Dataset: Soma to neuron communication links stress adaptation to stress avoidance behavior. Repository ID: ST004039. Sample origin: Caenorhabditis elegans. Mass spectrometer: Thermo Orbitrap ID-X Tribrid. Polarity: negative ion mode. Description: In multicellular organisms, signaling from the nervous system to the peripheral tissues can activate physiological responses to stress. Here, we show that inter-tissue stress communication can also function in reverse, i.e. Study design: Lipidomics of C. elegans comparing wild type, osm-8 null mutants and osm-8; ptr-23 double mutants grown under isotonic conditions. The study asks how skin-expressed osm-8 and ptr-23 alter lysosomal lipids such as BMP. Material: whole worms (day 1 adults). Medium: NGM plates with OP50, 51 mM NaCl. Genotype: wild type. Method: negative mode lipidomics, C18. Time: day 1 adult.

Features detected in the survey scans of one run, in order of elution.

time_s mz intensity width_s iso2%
363 858.583 7.4e4 14 -
363 441.213 7.3e4 38 -
363 297.207 6.8e4 67 -
363 591.302 6.4e4 56 -
363 416.237 5.8e4 30 -
363 447.240 5.1e4 9 -
365 940.530 3.2e5 11 19
365 465.431 2.4e5 41 -
365 491.249 1.4e5 385 -
365 431.337 1.3e5 8 -
365 533.260 1.2e5 41 -
365 495.442 1.1e5 27 -
365 383.316 1.0e5 9 -
365 397.223 8.1e4 20 -
365 561.328 5.8e4 15 -
365 834.484 5.2e4 8 -
366 844.512 9.7e4 9 -
366 463.254 6.0e4 18 -
366 370.304 5.7e4 17 -
366 815.486 5.7e4 6 -
366 1022.534 5.3e4 9 -
368 882.549 2.5e5 9 -
368 783.501 1.5e5 8 -
368 861.503 9.7e4 14 -
368 413.291 6.2e4 56 -
369 856.570 1.1e5 9 -
369 764.487 9.0e4 20 -
369 818.554 8.1e4 6 -
369 475.291 6.5e4 18 -
369 766.502 5.5e4 17 -
371 454.353 3.6e5 6 -
371 746.497 2.4e5 8 -
371 886.580 6.1e4 14 -
371 413.254 5.8e4 72 -
372 808.512 3.2e5 12 -
372 427.343 3.1e5 12 -
372 880.570 1.6e5 11 -
372 842.554 7.7e4 9 -
372 387.275 5.4e4 17 -
374 405.213 1.9e5 17 -
374 435.223 1.8e5 314 -
374 773.439 1.4e5 6 -
374 897.568 1.3e5 11 -
374 1082.778 1.2e5 11 -
374 283.242 1.1e5 8 -
374 790.523 1.0e5 17 -
374 460.224 1.0e5 11 -
374 465.234 9.6e4 29 -
374 339.144 8.3e4 53 -
374 393.213 6.9e4 37 -
374 288.117 5.8e4 43 -
374 311.113 5.8e4 32 -
374 388.205 5.4e4 128 -
375 772.513 5.1e5 8 -
375 273.134 4.8e5 901 -
375 589.517 3.6e5 9 -
375 580.339 2.7e5 6 -
375 379.252 1.6e5 9 -
375 305.160 1.6e5 276 -
375 461.144 1.5e5 6 -
375 445.208 1.5e5 311 -
375 429.249 1.3e5 125 -
375 271.082 1.2e5 12 -
375 385.150 9.4e4 27 -
375 289.093 9.3e4 11 -
375 339.181 8.9e4 18 -
375 355.139 7.8e4 93 -
375 368.242 7.6e4 9 -
375 559.276 7.5e4 193 -
375 301.093 6.7e4 26 -
375 481.229 6.6e4 26 -
375 371.134 6.4e4 35 -
375 491.213 6.2e4 41 -
375 289.998 6.2e4 24 -
375 284.122 6.1e4 31 -
375 551.271 5.7e4 23 -
375 281.103 5.5e4 37 -
375 404.200 5.4e4 29 -
375 257.066 5.1e4 14 -
377 273.098 4.6e5 84 -
377 283.245 3.5e5 5 -
377 447.270 3.2e5 9 -
377 283.281 3.2e5 5 -
377 512.244 2.7e5 9 -
377 407.192 2.0e5 15 -
377 463.346 2.0e5 11 -
377 303.108 1.7e5 9 -
377 327.145 1.6e5 88 -
377 261.098 1.5e5 18 -
377 385.311 1.4e5 8 -
377 363.202 1.4e5 391 -
377 271.155 1.3e5 349 -
377 319.140 1.3e5 34 -
377 260.122 1.3e5 184 -
377 461.203 1.2e5 104 -
377 457.244 1.2e5 139 -
377 505.229 1.2e5 11 -
377 347.135 1.1e5 27 -
377 255.160 1.0e5 196 -
377 876.594 1.0e5 17 -
377 399.166 9.5e4 171 -
377 363.166 9.4e4 88 -
377 777.470 8.0e4 17 -
377 290.132 7.7e4 34 -
377 353.197 7.6e4 20 -
377 435.260 7.4e4 123 -
377 441.251 7.0e4 26 -
377 499.254 6.9e4 85 -
377 498.219 6.7e4 12 -
377 434.211 6.4e4 373 -
377 563.271 6.4e4 43 -
377 453.234 6.4e4 21 -
377 397.259 6.2e4 394 -
377 445.280 6.1e4 24 -
377 479.250 6.0e4 21 -
377 289.992 5.8e4 21 -
377 452.177 5.2e4 12 -
378 910.580 4.2e5 8 -
378 782.497 2.5e5 9 -
378 391.283 1.7e5 9 -
378 730.502 8.2e4 9 -
378 273.171 7.6e4 107 -
378 882.583 7.0e4 11 -
378 519.317 6.5e4 403 -
378 334.159 6.4e4 15 -
380 784.491 1.1e5 11 -
380 879.501 1.1e5 6 -
380 756.518 7.3e4 15 -
380 862.581 5.5e4 14 -
382 729.449 1.7e5 8 -
382 875.584 1.0e5 8 -
383 499.436 7.4e4 6 -
385 796.512 4.6e5 11 14
385 369.337 4.0e5 14 -
386 799.455 3.2e5 8 -
386 916.531 1.2e5 8 -
386 886.580 6.9e4 6 -
386 728.487 6.1e4 9 -
386 785.516 6.1e4 14 -
388 756.460 5.1e5 8 -
388 491.372 1.7e5 6 -
388 754.501 8.9e4 8 -
388 820.512 7.5e4 21 -
388 258.106 6.0e4 184 -
388 296.267 5.2e4 52 -
389 536.372 3.5e5 8 -
389 431.228 2.6e5 813 -
389 415.197 2.2e5 787 -
389 431.265 8.6e4 90 -
389 531.244 7.1e4 59 -
389 341.124 5.5e4 228 -
389 314.010 5.4e4 11 -
391 411.384 4.9e5 8 -
391 357.192 2.6e5 855 -
391 967.549 1.9e5 20 -
391 457.280 1.1e5 53 -
391 299.223 8.9e4 152 -
391 311.259 8.4e4 41 -
391 445.280 7.7e4 53 -
391 535.312 7.4e4 90 -
391 887.519 7.3e4 18 -
391 559.349 6.5e4 56 -
391 575.343 6.2e4 113 -
391 513.307 5.8e4 37 -
391 439.379 5.4e4 49 -
391 513.270 5.3e4 26 -
391 485.312 5.2e4 26 -
392 477.270 1.4e5 656 -
392 555.463 1.1e5 8 -
392 409.332 6.7e4 250 -
392 485.348 5.2e4 11 -
394 872.543 3.5e5 12 24
394 325.311 1.7e5 35 -
394 896.564 1.4e5 11 -
394 477.307 7.2e4 11 -
394 569.442 7.0e4 6 -
394 316.148 6.6e4 274 -
395 587.489 4.6e5 8 -
395 755.465 4.2e5 8 -
395 870.528 4.0e5 12 -
395 884.589 2.1e5 11 -
395 884.601 1.8e5 12 -
395 459.223 1.7e5 207 -
395 465.307 1.3e5 73 -
395 459.296 7.6e4 183 -
395 395.316 6.7e4 55 -
395 353.306 5.5e4 93 -
395 437.239 5.1e4 131 -
397 489.270 1.5e5 294 -
397 311.295 1.1e5 15 -
397 391.233 6.4e4 132 -
397 483.369 6.2e4 32 -
397 551.307 5.6e4 31 -
397 411.275 5.5e4 15 -
397 390.312 5.3e4 58 -
398 281.176 5.5e4 38 -
400 774.529 1.6e5 34 -
400 791.486 8.2e4 8 -
400 487.291 7.9e4 100 -
401 966.546 3.2e5 20 -
